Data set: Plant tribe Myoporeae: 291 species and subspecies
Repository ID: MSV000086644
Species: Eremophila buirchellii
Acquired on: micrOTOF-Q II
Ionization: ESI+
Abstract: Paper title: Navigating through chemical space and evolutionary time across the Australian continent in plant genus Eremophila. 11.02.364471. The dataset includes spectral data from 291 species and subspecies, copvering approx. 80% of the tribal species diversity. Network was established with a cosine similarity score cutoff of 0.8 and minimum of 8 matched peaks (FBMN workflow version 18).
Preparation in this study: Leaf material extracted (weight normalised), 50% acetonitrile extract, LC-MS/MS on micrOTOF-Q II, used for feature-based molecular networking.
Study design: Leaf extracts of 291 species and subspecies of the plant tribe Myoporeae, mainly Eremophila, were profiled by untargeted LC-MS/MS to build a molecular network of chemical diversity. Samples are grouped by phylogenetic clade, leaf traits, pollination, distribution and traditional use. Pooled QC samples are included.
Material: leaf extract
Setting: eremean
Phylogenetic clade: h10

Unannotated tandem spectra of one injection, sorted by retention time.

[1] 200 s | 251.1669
**main peaks** 85.065,125.060,167.112
**other peaks** 57.069,57.088,81.090,95.048,95.087,105.070,107.082,109.105,111.043,121.071,121.098,133.103

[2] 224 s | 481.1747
**main peaks** 113.071,207.074
**other peaks** 95.061,114.070,181.081,481.179

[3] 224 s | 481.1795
**main peaks** 95.059,113.071
**other peaks** 114.075,115.066,167.097,188.105,207.065

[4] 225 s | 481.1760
**main peaks** 113.070
**other peaks** 95.061,114.073,119.149,207.063,208.070,351.135,481.180

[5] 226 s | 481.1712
**main peaks** 113.071,207.064
**other peaks** 95.061,114.073,121.039,208.069,307.139,351.107

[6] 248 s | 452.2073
**main peaks** 149.095,150.100,241.147
**other peaks** 95.009,121.103,141.035,167.111,207.059,223.125,223.208,224.124,242.145,291.121

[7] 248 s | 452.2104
**main peaks** 149.097,241.143
**other peaks** 80.068,81.066,85.045,121.103,141.015,149.023,150.098,167.107,168.114,223.137,242.160,259.154,297.024

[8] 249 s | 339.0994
**main peaks** 147.043,148.045,163.039,164.040
**other peaks** 93.037,95.049,117.032,119.053,135.043,145.026,148.120,165.053,178.091,233.067

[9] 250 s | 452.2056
**main peaks** 149.095,241.145
**other peaks** 81.067,93.066,121.103,141.013,143.108,150.106,167.104,241.220,242.144,243.135,325.132,349.121

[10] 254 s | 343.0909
**main peaks** 145.027,177.053
**other peaks** 117.032,119.035,149.064,149.123,178.057,198.116,236.017

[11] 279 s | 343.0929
**main peaks** 145.028,177.055
**other peaks** 89.038,117.033,123.076,146.040,149.059,176.939,178.057

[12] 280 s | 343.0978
**main peaks** 145.028,177.054,178.055
**other peaks** 70.077,89.038,117.033,118.044,146.031,147.045,149.057,179.061,185.177,221.072,281.098

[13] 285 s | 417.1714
**main peaks** 149.096
**other peaks** 79.053,85.024,91.069,93.069,113.020,121.103,131.086,139.030,141.020,150.100,151.115,159.069,163.034,166.105,169.120,223.132,241.145,325.124,400.183

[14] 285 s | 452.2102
**main peaks** 149.095,241.142
**other peaks** 73.037,93.069,95.089,121.103,141.020,150.099,159.028,167.099,201.114,207.056,223.132,242.145,243.139,325.132,326.110

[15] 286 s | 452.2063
**main peaks** 149.097,241.145
**other peaks** 81.072,85.026,85.042,93.067,95.022,121.101,141.020,150.099,159.024,163.040,165.092,167.107,223.129,224.135,241.253,242.150,255.078,280.110,325.121,326.122,326.180,343.129

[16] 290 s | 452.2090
**main peaks** 149.097,241.143
**other peaks** 81.070,85.029,93.071,113.023,118.086,121.101,141.020,150.099,151.111,159.031,167.107,168.108,168.138,223.132,241.223,242.149,259.159,307.121,325.129,326.153,354.194

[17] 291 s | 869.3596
**main peaks** 241.143,417.180
**other peaks** 149.098,199.144,242.151,242.193,399.174,418.181,549.272

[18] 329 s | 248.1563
**main peaks** 85.066,204.137
**other peaks** 91.054,111.046,145.072,147.075,148.095,158.070,162.094,174.101,175.076,188.066,205.138

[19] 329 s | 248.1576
**main peaks** 85.064,161.083,204.140
**other peaks** 93.067,111.040,128.064,145.065,147.118,159.075,160.086,161.118,174.103,175.109,176.065,188.113,202.123,205.142,240.774

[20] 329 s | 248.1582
**main peaks** 147.075,204.137,205.138
**other peaks** 81.048,85.069,95.062,121.095,145.060,161.085,162.097,188.115,189.108,230.114

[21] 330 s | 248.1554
**main peaks** 85.062,91.056,204.138,205.144
**other peaks** 67.053,83.043,121.073,121.100,145.062,160.084,161.089,165.086,174.093,188.098,189.113,204.213,216.137

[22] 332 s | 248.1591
**main peaks** 188.100,204.138,205.139
**other peaks** 67.061,83.051,85.063,95.082,123.071,131.085,143.083,147.062,162.084,170.122,175.074,185.083,189.116

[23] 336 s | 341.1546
**main peaks** 111.044,121.101,139.039,149.097,167.107
**other peaks** 67.055,73.029,79.053,81.070,83.048,87.043,93.033,93.071,95.049,95.086,121.029,122.103,123.118,125.059,139.112,140.041,150.100,157.051,175.040,177.053,178.061,181.049,293.073

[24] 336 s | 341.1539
**main peaks** 83.050,93.071,111.044,121.100,139.039,149.096,167.107
**other peaks** 65.036,67.054,73.062,79.053,81.069,93.033,95.050,95.086,97.029,112.050,121.031,123.122,125.058,126.918,139.109,140.047,150.105,157.054,168.103,177.057,232.076

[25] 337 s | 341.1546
**main peaks** 67.056,81.070,83.050,111.044,121.100,125.060,139.039,149.096,167.108
**other peaks** 65.043,79.053,93.037,93.074,95.049,95.085,112.046,121.028,121.139,122.103,123.115,139.111,140.047,145.027,150.106,157.052,177.055,181.051,207.067

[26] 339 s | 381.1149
**main peaks** 175.043,207.066,208.071,225.079
**other peaks** 65.035,82.090,111.043,139.039,179.101,192.040,226.082

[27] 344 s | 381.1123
**main peaks** 139.037,175.036,207.064,208.068
**other peaks** 95.049,111.043,139.115,157.045,176.041,181.086,224.074,225.088,257.083,299.042

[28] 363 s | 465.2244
**main peaks** 133.052,135.117,153.127
**other peaks** 93.071,97.025,115.040,137.094,154.129,171.147,177.049,295.101,318.078,351.143

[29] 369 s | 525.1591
**main peaks** 157.047,207.064
**other peaks** 123.079,149.095,175.042,208.066,209.068,333.119,351.112,369.108

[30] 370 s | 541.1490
**main peaks** 173.044,207.065
**other peaks** 109.041,127.043,141.128,161.060,163.033,193.160,207.139,208.072,296.116,327.167,351.117,369.113,370.170,416.711

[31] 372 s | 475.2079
**main peaks** 85.026,191.141,209.155
**other peaks** 81.042,99.077,105.018,121.030,121.101,127.040,145.057,149.098,159.030,177.050,189.053,210.154,211.205,227.162,255.085

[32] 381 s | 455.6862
**main peaks** 60.043,70.063,74.059,110.070,136.075,157.097,182.081,185.089,195.089,240.109,255.125,283.119,286.111,299.113,387.159
**other peaks** 111.076,123.116,136.048,146.060,162.054,169.121,219.081,263.097,273.137,311.114,313.120,389.185,412.208

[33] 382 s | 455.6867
**main peaks** 60.044,70.066,74.062,84.042,110.073,136.075,146.061,157.097,162.053,195.087,240.099,255.129,283.125,286.107,299.116,387.152,412.171
**other peaks** 182.081,185.087,263.100,273.141,284.122,291.117,300.124,380.169,398.165,403.165,412.689

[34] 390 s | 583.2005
**main peaks** 207.065,208.067
**other peaks** 179.074,197.103,207.135,208.115,209.062,351.107,353.184,369.122,370.125,419.233

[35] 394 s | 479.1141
**main peaks** 317.065,318.069
**other peaks** 69.032,85.029,87.045,91.037,97.029,99.049,115.042,127.041,145.048,167.096,169.123,223.029,318.155,319.072

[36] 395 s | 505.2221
**main peaks** 72.081,74.060,110.070,159.113,187.109
**other peaks** 70.069,73.084,131.047,160.108,192.155,207.064,211.169,212.167,243.117,273.142,282.078,286.112,299.117,300.111,331.158,341.096,367.205,369.128,380.160,403.173,403.677,412.170,490.328

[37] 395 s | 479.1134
**main peaks** 317.065,318.068
**other peaks** 81.036,85.028,87.041,91.042,97.027,109.034,115.039,127.040,133.047,145.048,163.036,165.084,317.218,319.076

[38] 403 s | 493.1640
**main peaks** 177.056,339.108
**other peaks** 133.101,134.073,178.056,191.135,195.061,207.065,209.152,210.166,227.151,311.145,321.087,340.118

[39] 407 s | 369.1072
**main peaks** 175.038,207.065
**other peaks** 81.035,85.025,91.053,97.037,99.043,119.053,137.057,147.049,176.054,208.070,234.160

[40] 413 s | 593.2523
**main peaks** 207.065
**other peaks** 149.101,175.041,207.149,208.067,313.172,351.109,352.113,369.132,370.124

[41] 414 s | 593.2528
**main peaks** 207.065,208.066,369.122
**other peaks** 119.056,137.071,175.033,175.060,177.060,225.073,351.087,351.123,351.161,352.091,370.124,441.181,539.120

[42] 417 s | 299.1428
**main peaks** 79.055,81.069,83.048,93.070,95.088,97.064,107.053,107.085,125.061,135.117,139.074
**other peaks** 67.056,71.010,87.006,91.054,99.035,108.087,109.066,119.089,121.104,127.063,136.119,137.058,143.115,145.100,151.073,155.037,179.069

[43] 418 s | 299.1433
**main peaks** 79.055,81.072,83.049,93.068,95.086,97.066,125.060,126.062,135.117
**other peaks** 80.056,83.086,91.053,107.048,107.087,109.064,109.103,111.079,121.100,136.124,137.062,139.075,143.089,143.119,161.092,175.104,179.076,181.049,181.122

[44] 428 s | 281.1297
**main peaks** 83.049,95.013,149.058
**other peaks** 56.978,77.046,79.058,81.074,85.039,91.056,93.069,95.049,97.062,111.003,119.090,121.064,125.059,131.062,135.066,151.078,163.073,165.061,181.076

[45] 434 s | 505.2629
**main peaks** 345.096,346.102
**other peaks** 72.078,81.066,139.028,161.171,167.126,189.103,207.061,225.116,249.131,249.165,296.187,324.194,346.162,347.196,375.195,392.215,392.256,406.195,505.260

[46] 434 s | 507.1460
**main peaks** 345.096,346.104
**other peaks** 70.048,72.079,127.041,149.099,149.131,167.102,177.075,205.145,207.107,211.143,223.173,225.127,226.145,248.127,265.161,293.154,330.102,347.189,348.249,392.216,505.251

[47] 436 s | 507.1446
**main peaks** 149.097,345.096,346.097
**other peaks** 72.079,81.067,150.100,167.110,202.121,248.130,258.158,312.144,328.099

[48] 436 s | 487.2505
**main peaks** 121.098,149.097,167.106,311.148
**other peaks** 85.022,141.092,150.099,157.123,159.099,162.074,175.038,177.059,185.133,207.067

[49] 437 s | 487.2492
**main peaks** 149.096,311.141
**other peaks** 73.025,85.032,97.032,104.115,139.106,141.090,150.101,159.103,167.111,168.108,171.061,177.056,207.066,238.225,293.139,293.198,312.148,313.144

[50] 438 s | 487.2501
**main peaks** 149.096,311.145
**other peaks** 93.069,97.027,121.102,127.038,141.088,150.101,167.106,177.053,207.062,219.237,220.112,293.141,293.301,312.151,419.215

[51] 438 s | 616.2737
**main peaks** 248.164,616.278
**other peaks** 188.090,206.094,207.054,248.256,248.293,249.166,369.115,392.426,475.662,614.369
